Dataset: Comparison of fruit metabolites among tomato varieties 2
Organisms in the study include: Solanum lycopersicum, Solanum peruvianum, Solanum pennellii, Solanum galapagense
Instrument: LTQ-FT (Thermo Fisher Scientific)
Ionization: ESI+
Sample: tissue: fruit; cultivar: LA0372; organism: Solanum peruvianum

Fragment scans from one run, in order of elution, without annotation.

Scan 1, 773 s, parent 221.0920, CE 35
175.123	570
203.149	999
204.213	40

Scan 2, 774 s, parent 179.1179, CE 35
91.053	101
133.026	145
134.906	87
138.138	165
147.092	248
151.107	228
158.053	999
161.079	613
162.061	86
166.976	338

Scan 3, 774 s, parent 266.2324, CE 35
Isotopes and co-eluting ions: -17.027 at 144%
173.915	109
194.851	102
201.986	564
220.273	118
237.986	999
238.916	141
248.064	453
249.091	99
257.055	279
257.741	121

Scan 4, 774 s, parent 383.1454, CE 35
204.132	588
221.104	999
315.075	46
366.025	197

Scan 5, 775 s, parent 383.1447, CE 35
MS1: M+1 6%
204.092	645
221.039	999
315.090	35
366.115	214

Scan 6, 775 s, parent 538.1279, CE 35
231.157	89
306.089	129
317.120	74
334.013	999
409.024	638
520.161	105

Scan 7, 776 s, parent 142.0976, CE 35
96.053	51
97.948	999
114.014	89
124.118	159
125.162	36

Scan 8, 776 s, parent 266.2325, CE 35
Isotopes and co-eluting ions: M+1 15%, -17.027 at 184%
174.025	86
192.225	122
201.965	574
220.161	91
222.158	65
230.148	45
237.026	43
237.991	999
248.083	365
249.108	125

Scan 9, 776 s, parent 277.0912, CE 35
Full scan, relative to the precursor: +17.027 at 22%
115.109	999
125.128	120
137.134	90
204.105	541
230.910	191
233.139	194
235.254	823
249.040	345
259.134	442
260.201	81

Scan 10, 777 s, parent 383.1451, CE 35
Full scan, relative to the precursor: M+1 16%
204.101	602
221.047	999
314.997	44
366.090	184

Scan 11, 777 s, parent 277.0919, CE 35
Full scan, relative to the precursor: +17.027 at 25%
115.121	999
176.111	168
177.151	270
204.108	588
231.111	237
232.165	260
233.197	275
235.207	972
249.051	408
259.021	410

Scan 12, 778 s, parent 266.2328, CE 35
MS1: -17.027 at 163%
166.012	115
167.160	91
174.072	88
192.111	135
202.008	587
220.204	188
222.176	66
238.038	999
248.089	284
249.246	115

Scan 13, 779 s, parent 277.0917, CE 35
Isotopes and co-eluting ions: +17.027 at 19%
115.112	891
175.216	193
177.162	241
204.182	999
231.168	209
232.075	439
233.159	365
235.202	670
249.074	438
259.175	368

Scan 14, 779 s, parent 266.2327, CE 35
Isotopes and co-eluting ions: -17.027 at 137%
166.110	125
167.131	85
174.171	67
192.028	103
202.033	535
203.038	65
220.267	221
238.058	999
248.135	407
249.067	105

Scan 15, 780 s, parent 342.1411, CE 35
180.122	999

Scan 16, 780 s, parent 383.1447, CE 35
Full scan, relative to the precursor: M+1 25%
204.126	602
221.074	999
314.962	51
366.094	169

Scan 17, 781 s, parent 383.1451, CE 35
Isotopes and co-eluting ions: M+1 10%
204.125	628
221.108	999
366.196	212

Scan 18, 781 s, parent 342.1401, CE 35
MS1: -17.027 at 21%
180.092	999

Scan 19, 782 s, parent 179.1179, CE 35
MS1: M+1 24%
125.102	110
133.065	222
137.060	224
138.109	211
147.189	113
151.055	359
158.174	776
161.151	999
162.082	218
166.805	191

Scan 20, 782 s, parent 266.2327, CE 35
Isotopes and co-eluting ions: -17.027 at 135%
192.132	93
195.207	98
202.048	557
220.170	129
221.106	116
238.044	999
248.058	467
249.052	413
251.007	102
256.837	128

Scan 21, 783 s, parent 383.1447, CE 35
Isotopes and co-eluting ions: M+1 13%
204.107	545
221.072	999
366.102	184

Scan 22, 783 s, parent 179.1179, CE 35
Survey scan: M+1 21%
124.907	128
133.140	241
137.168	85
138.081	211
147.107	129
151.024	211
158.121	319
161.017	999
162.011	120
166.990	110

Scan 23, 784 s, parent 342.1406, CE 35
180.159	999

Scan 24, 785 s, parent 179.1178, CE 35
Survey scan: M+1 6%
124.983	119
133.101	225
135.114	132
137.109	100
138.073	116
147.103	106
151.023	220
161.072	999
161.988	90
166.972	103

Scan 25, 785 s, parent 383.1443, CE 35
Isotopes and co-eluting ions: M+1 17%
204.186	632
221.054	999
314.989	38
366.013	225

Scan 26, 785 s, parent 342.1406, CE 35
180.109	999

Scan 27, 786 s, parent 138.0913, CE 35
121.112	999

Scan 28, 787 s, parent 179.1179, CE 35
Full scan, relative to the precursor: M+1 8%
133.067	205
137.092	179
137.941	184
143.056	235
147.071	166
151.132	293
158.025	455
161.141	999
162.128	157
166.888	197

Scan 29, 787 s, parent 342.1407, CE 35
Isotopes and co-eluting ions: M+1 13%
180.133	999

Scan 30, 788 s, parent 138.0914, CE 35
121.120	999
